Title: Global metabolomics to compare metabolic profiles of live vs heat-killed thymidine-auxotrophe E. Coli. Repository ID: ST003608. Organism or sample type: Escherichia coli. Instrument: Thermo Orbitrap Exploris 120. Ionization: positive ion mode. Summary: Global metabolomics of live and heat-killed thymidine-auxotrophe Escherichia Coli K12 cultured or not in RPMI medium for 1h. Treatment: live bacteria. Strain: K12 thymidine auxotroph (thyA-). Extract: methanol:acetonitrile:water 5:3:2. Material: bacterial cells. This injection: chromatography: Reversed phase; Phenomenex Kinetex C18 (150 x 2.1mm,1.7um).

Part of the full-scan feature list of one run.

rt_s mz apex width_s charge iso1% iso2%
194 112.018 1.4e6 1 - - -
194 102.128 1.3e6 1 - - -
194 150.128 1.3e6 1 - - -
194 226.951 1.2e6 2 - - -
194 409.183 1.6e6 2 1 19 18
195 144.982 2.4e6 1 - - -
195 102.128 1.3e6 1 - - -
195 112.018 1.3e6 2 - - -
195 150.128 1.2e6 1 - - -
196 184.986 1.3e6 3 - - -
197 112.018 1.2e6 1 - - -
199 112.018 1.2e6 1 - - -
200 124.087 2.7e6 4 - - -
200 85.076 1.8e6 6 - - -
202 153.139 1.3e6 8 - - -
202 144.982 2.5e6 7 - - -
202 184.986 1.4e6 5 - - -
202 150.128 1.2e6 7 - - -
203 111.020 3.1e6 2 - - -
203 112.018 1.2e6 3 - - -
205 124.087 2.7e6 4 - - -
206 111.020 3.0e6 1 - - -
207 111.020 3.1e6 2 - - -
210 111.020 3.1e6 3 - - -
210 144.982 2.8e6 10 - - -
210 112.018 1.2e6 7 - - -
211 74.096 1.4e6 11 - - -
211 124.087 3.3e6 2 1 7 -
211 81.045 2.1e6 15 - - -
211 99.055 1.4e6 4 - - -
211 536.166 4.9e6 6 1 47 -
211 113.071 1.3e6 8 - - -
211 85.076 2.0e6 2 - - -
212 184.986 1.7e6 11 1 6 -
212 538.162 1.4e6 6 1 29 9
213 150.128 1.4e6 12 - - -
213 112.018 1.3e6 3 - - -
213 74.096 1.2e6 5 - - -
214 184.986 1.4e6 1 - - -
216 111.020 3.1e6 4 - - -
216 99.055 1.3e6 4 - - -
217 124.087 3.2e6 1 - - -
217 85.076 2.5e6 4 1 4 -
217 83.061 1.7e6 9 - - -
217 184.986 1.6e6 5 - - -
218 124.087 3.0e6 5 - - -
218 102.128 1.8e6 23 - - -
219 226.951 1.9e6 7 - - -
219 150.128 1.5e6 6 - - -
220 102.128 2.3e6 1 - - -
220 113.071 1.2e6 3 - - -
220 81.045 2.0e6 4 - - -
221 102.128 3.1e6 2 - - -
221 130.159 4.8e6 1 1 11 -
221 158.964 1.4e6 1 - - -
222 74.096 1.3e6 5 - - -
222 130.159 6.0e6 2 1 9 -
222 226.951 4.6e6 3 1 3 1
222 102.128 4.7e6 2 1 6 -
222 153.139 2.5e6 17 1 10 -
222 88.112 2.4e6 3 1 3 -
222 150.128 2.1e6 4 1 10 -
222 158.964 1.5e6 2 - - -
222 213.142 1.2e6 56 1 10 4
223 144.982 5.7e6 6 1 5 50
223 69.045 3.5e6 3 1 2 -
223 216.923 2.0e6 4 1 2 34
223 90.977 1.5e6 4 - - -
223 704.523 1.6e6 14 1 42 11
223 738.637 1.4e6 6 1 54 -
223 111.020 4.4e6 1 - - -
223 111.020 9.2e6 1 - - -
223 740.644 1.7e6 18 1 31 61
224 393.298 9.5e6 2 1 24 2
224 90.507 2.5e6 1 - - -
224 99.512 1.1e7 1 - - -
224 98.512 7.2e6 1 - - -
224 89.507 7.2e6 1 - - -
224 371.316 1.4e6 3 1 25 -
224 112.018 3.0e7 1 - - -
224 82.537 2.7e6 2 - - -
224 156.991 1.6e6 1 - - -
224 102.034 1.1e7 1 - - -
224 94.045 8.5e6 2 - - -
224 223.988 4.5e6 6 1 7 -
224 81.521 3.1e6 1 - - -
224 115.964 1.4e6 1 - - -
224 151.035 1.3e6 2 1 13 14
225 109.023 7.3e6 1 - - -
225 167.013 3.1e6 1 1 6 -
225 110.020 1.5e8 1 - - -
225 112.018 5.1e7 3 1 0 4
225 184.986 2.5e7 2 1 5 42
225 131.534 1.9e7 3 - - -
225 90.507 1.5e7 2 - - -
225 132.531 7.4e6 2 - - -
225 90.526 6.6e6 1 - - -
225 112.520 5.0e6 3 - - -
225 89.008 2.0e6 2 - - -
225 330.916 1.8e6 3 - - -
